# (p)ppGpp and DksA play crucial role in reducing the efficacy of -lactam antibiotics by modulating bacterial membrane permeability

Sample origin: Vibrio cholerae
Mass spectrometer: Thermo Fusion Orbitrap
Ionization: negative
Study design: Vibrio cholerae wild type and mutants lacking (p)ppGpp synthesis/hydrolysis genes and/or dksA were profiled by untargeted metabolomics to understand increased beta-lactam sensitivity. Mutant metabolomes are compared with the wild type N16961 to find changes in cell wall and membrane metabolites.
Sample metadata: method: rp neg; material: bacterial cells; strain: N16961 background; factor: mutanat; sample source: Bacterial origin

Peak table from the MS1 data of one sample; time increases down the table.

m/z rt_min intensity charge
286.8606 1.38 1.7e4 -
302.9241 1.38 1.1e4 -
308.0989 1.38 1.0e4 -
362.9353 1.38 8.4e3 -
232.0076 1.38 8.2e3 -
159.8786 1.38 7.6e3 -
274.9166 1.38 7.1e3 -
380.9402 1.38 7.0e3 -
264.9003 1.38 6.8e3 -
90.7729 1.38 5.5e3 -
166.0509 1.38 5.5e3 -
283.9134 1.38 4.7e3 -
344.8747 1.41 3.3e4 -
179.9833 1.41 2.5e4 -
294.8923 1.41 2.2e4 -
164.9474 1.41 2.2e4 -
284.9579 1.41 2.0e4 -
267.9552 1.41 1.8e4 -
269.9556 1.41 1.6e4 -
257.9998 1.41 1.6e4 -
251.9828 1.41 1.5e4 -
215.0174 1.41 1.4e4 -
91.0143 1.41 1.2e4 -
118.0508 1.41 1.1e4 -
333.9819 1.41 1.0e4 -
303.9359 1.41 9.7e3 -
234.8558 1.41 8.8e3 -
141.8679 1.41 8.7e3 -
247.8976 1.41 6.9e3 -
335.9426 1.41 6.7e3 -
461.9760 1.41 5.6e3 -
91.2349 1.41 5.4e3 -
452.0204 1.41 4.4e3 -
216.8771 1.44 1.7e4 -
241.8991 1.44 1.7e4 -
245.9470 1.44 1.5e4 -
315.8335 1.44 1.5e4 -
90.9927 1.44 1.4e4 -
103.9200 1.44 1.2e4 -
236.9994 1.44 8.1e3 -
240.0491 1.44 6.4e3 -
153.8999 1.44 5.0e3 -
250.9210 1.44 4.4e3 -
304.8695 1.44 4.2e3 -
261.9422 1.44 4.0e3 -
147.9628 1.44 4.0e3 -
155.0349 1.44 3.8e3 -
124.0402 1.44 3.8e3 -
179.9362 1.47 2.5e4 -
236.9296 1.47 2.4e4 -
209.9190 1.47 1.2e4 -
208.9346 1.47 1.1e4 -
90.9955 1.47 9.6e3 -
365.8839 1.47 8.9e3 -
224.9089 1.47 6.4e3 -
232.9351 1.47 6.0e3 -
173.0081 1.47 5.4e3 -
156.0301 1.50 1.6e4 -
348.8593 1.50 1.4e4 -
134.8660 1.50 1.4e4 -
189.9315 1.50 1.1e4 -
279.9081 1.50 6.0e3 -
343.8674 1.50 5.7e3 -
220.8453 1.50 5.4e3 -
216.8804 1.53 2.0e4 -
194.9243 1.53 1.9e4 -
197.8898 1.53 1.5e4 -
136.8630 1.53 9.9e3 -
325.9012 1.53 7.7e3 -
186.8976 1.53 7.7e3 -
194.8557 1.53 7.3e3 -
218.8759 1.53 5.8e3 -
143.8650 1.53 5.2e3 -
511.7924 1.53 4.8e3 -
359.8526 1.53 4.6e3 -
297.8274 1.53 4.1e3 -
154.9185 1.53 4.0e3 -
212.8847 1.53 3.7e3 -
134.0471 1.56 2.9e4 -
226.9093 1.56 2.0e4 -
148.9187 1.56 1.6e4 -
150.9827 1.56 1.6e4 -
307.8562 1.56 1.4e4 -
261.8511 1.56 1.2e4 -
326.9036 1.56 1.0e4 -
277.8770 1.56 9.3e3 -
291.8652 1.56 7.5e3 -
144.9431 1.56 6.7e3 -
228.9047 1.56 6.6e3 -
443.8656 1.56 5.9e3 -
203.0562 1.56 5.6e3 -
311.8521 1.56 5.4e3 -
286.9085 1.56 4.7e3 -
410.8126 1.56 4.4e3 -
195.8552 1.56 4.3e3 -
152.9253 1.56 3.9e3 -
320.8865 1.56 3.8e3 -
97.9593 1.56 2.9e3 -
257.0435 1.59 2.9e4 -
111.0086 1.59 2.7e4 -
